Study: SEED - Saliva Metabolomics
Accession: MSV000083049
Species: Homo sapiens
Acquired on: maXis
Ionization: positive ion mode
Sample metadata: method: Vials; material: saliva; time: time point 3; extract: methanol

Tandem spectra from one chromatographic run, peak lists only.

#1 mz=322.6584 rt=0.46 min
M/Z	RelativeIntensity [%]
83.059	4
91.054	4
93.045	8
110.071	100
111.074	5
112.087	5
129.103	4
136.076	12
176.081	5
176.118	8
195.091	4
197.102	6
225.099	8
231.125	11

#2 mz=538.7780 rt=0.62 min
M/Z	RelativeIntensity [%]
70.065	16
127.087	100
129.103	16
147.077	9
155.081	98
156.085	10
226.119	33
244.130	39
252.135	14
283.141	12
340.163	14
413.216	9
461.741	18
462.242	14

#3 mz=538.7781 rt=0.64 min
M/Z	RelativeIntensity [%]
70.065	17
126.055	8
127.087	83
129.103	16
147.077	9
155.082	100
156.084	10
226.120	30
244.130	39
252.135	9
283.142	13
340.163	16
461.741	21
462.244	12

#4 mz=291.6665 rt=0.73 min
M/Z	RelativeIntensity [%]
70.065	6
123.045	40
124.047	5
129.102	16
136.053	2
155.083	3
157.098	5
165.055	100
166.059	10
186.127	6
190.085	4
195.076	4
208.097	4
254.049	2

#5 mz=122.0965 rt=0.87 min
M/Z	RelativeIntensity [%]
77.038	30
79.055	37
80.056	6
81.033	5
95.050	14
103.054	57
105.045	10
105.070	100

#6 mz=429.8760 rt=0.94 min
M/Z	RelativeIntensity [%]
110.072	80
138.053	28
185.164	12
194.092	10
217.092	10
221.077	7
225.097	10
231.125	28
235.106	54
239.116	10
316.161	9
332.160	100
333.163	24
395.214	10

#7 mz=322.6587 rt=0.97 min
M/Z	RelativeIntensity [%]
83.060	11
110.071	100
111.073	7
121.039	6
136.075	15
176.081	9
176.119	14
179.092	7
194.092	6
197.105	8
221.104	6
225.097	9
231.124	14
239.114	6

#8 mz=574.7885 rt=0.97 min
M/Z	RelativeIntensity [%]
70.065	16
127.087	75
128.090	9
129.102	12
147.076	11
155.082	100
226.119	39
244.129	38
252.135	16
412.184	16
429.208	9
497.748	23
498.254	15
574.791	9

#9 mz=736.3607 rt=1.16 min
M/Z	RelativeIntensity [%]
110.072	24
197.104	18
214.131	13
257.125	15
258.109	10
585.298	10
599.299	12
599.801	10
607.810	9
663.327	15
663.829	13
727.843	14
728.349	13
736.361	100

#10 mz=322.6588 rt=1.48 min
M/Z	RelativeIntensity [%]
84.082	6
93.044	13
110.072	100
111.073	5
129.102	8
136.076	12
176.117	6
185.103	5
197.102	11
202.107	7
225.100	9
228.983	8
231.123	16
239.115	9

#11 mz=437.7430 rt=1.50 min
M/Z	RelativeIntensity [%]
70.065	33
98.060	16
126.056	22
127.087	100
128.090	11
129.102	45
147.077	22
155.082	80
186.124	33
195.112	14
244.130	72
283.177	59
380.229	48
381.233	13

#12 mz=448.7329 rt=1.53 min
M/Z	RelativeIntensity [%]
70.066	13
127.087	100
147.074	7
155.081	53
156.086	8
226.117	8
244.129	18
252.134	9
291.143	9
292.135	8
323.166	13
372.199	7
388.200	12
420.224	19

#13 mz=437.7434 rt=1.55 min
M/Z	RelativeIntensity [%]
70.065	33
98.060	14
126.055	19
127.087	100
129.102	49
147.077	22
155.082	81
186.124	35
195.113	16
244.130	73
252.136	13
283.178	63
380.230	59
381.234	14

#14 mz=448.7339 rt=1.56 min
M/Z	RelativeIntensity [%]
70.065	17
127.087	100
128.088	12
130.050	9
155.083	84
156.082	11
244.130	17
266.113	8
323.170	14
371.699	9
388.196	20
389.186	11
402.213	8
420.219	14

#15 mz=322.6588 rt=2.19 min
M/Z	RelativeIntensity [%]
83.060	10
93.045	6
110.071	100
111.074	7
129.103	8
136.076	14
152.081	6
176.082	7
176.117	11
179.092	6
194.094	7
197.104	11
225.100	6
231.124	13

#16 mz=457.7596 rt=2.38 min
M/Z	RelativeIntensity [%]
70.065	39
98.060	51
126.055	69
129.103	48
147.077	27
167.118	28
186.125	34
195.114	42
244.130	100
283.178	75
312.180	33
312.681	19
360.707	22
380.230	76

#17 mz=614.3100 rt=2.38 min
M/Z	RelativeIntensity [%]
105.066	39
110.071	20
127.087	21
129.103	21
155.082	45
181.061	19
216.099	42
235.121	18
245.114	100
252.136	17
273.119	25
283.178	49
527.284	44
614.307	48

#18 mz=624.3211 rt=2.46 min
M/Z	RelativeIntensity [%]
70.065	5
129.103	9
147.077	4
157.098	20
185.093	8
186.125	4
226.121	7
244.131	14
283.144	4
283.178	5
477.990	4
540.009	11
558.021	4
622.032	100

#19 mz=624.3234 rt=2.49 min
M/Z	RelativeIntensity [%]
70.066	3
127.087	7
129.103	6
155.083	9
157.098	10
185.094	3
226.122	4
244.131	8
283.179	4
380.230	3
477.993	4
540.009	11
558.019	3
622.032	100

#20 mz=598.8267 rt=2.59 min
M/Z	RelativeIntensity [%]
70.065	40
126.056	57
127.088	33
129.102	37
155.082	40
195.114	49
244.131	100
266.115	95
283.141	71
283.178	54
380.230	83
409.235	39
477.283	37
506.287	47

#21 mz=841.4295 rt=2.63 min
M/Z	RelativeIntensity [%]
126.054	9
147.077	12
244.129	81
283.178	11
380.229	27
477.281	15
623.348	12
720.402	11
755.863	24
756.367	15
756.869	9
804.390	10
817.455	9
841.429	100

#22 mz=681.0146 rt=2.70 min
M/Z	RelativeIntensity [%]
70.064	25
126.052	31
127.084	65
129.099	28
155.078	100
195.109	28
226.113	23
244.123	21
252.128	26
283.134	19
283.170	27
349.179	16
380.219	37
629.659	16

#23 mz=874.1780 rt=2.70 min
M/Z	RelativeIntensity [%]
126.052	25
155.078	22
195.109	19
204.083	21
226.113	18
244.124	18
380.220	36
504.237	21
608.299	39
608.800	20
663.310	18
755.848	47
756.348	29
874.175	100

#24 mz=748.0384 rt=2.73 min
M/Z	RelativeIntensity [%]
70.063	28
126.051	32
127.083	67
129.099	19
155.077	100
195.108	22
226.112	27
244.123	32
252.127	26
266.107	14
283.133	20
283.169	14
341.174	19
380.218	19

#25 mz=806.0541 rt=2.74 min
M/Z	RelativeIntensity [%]
70.063	47
126.052	58
127.083	75
129.099	37
138.052	38
155.077	81
204.082	37
226.112	74
244.124	100
252.128	29
283.134	50
283.168	34
380.217	67
748.702	37

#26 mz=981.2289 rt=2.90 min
M/Z	RelativeIntensity [%]
70.062	32
126.050	34
127.081	38
129.097	31
155.075	54
226.109	100
283.128	54
354.162	35
380.212	53
786.047	30
786.382	40
884.760	33
885.092	49
885.426	35

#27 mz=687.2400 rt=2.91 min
M/Z	RelativeIntensity [%]
70.059	16
133.049	16
136.064	100
155.069	11
157.084	9
226.100	23
248.068	23
249.140	75
250.142	11
251.082	15
277.132	45
279.074	25
283.117	11
411.117	22

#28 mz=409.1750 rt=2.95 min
M/Z	RelativeIntensity [%]
98.017	5
119.041	8
136.065	100
137.068	9
146.048	30
188.056	10
191.066	10
205.083	6
216.046	17
233.075	16
250.099	25
251.103	6
295.142	5
303.116	6

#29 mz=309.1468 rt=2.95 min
M/Z	RelativeIntensity [%]
70.059	28
91.047	30
112.077	36
115.077	21
119.040	17
120.071	72
136.065	100
137.067	10
157.095	19
174.124	12
183.134	15
197.088	14
225.153	41
242.143	16

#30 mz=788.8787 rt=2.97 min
M/Z	RelativeIntensity [%]
70.062	39
115.082	27
127.082	42
129.097	25
155.076	62
157.091	26
195.105	20
198.117	21
226.111	100
252.125	23
283.130	31
297.144	23
354.165	23
451.249	23
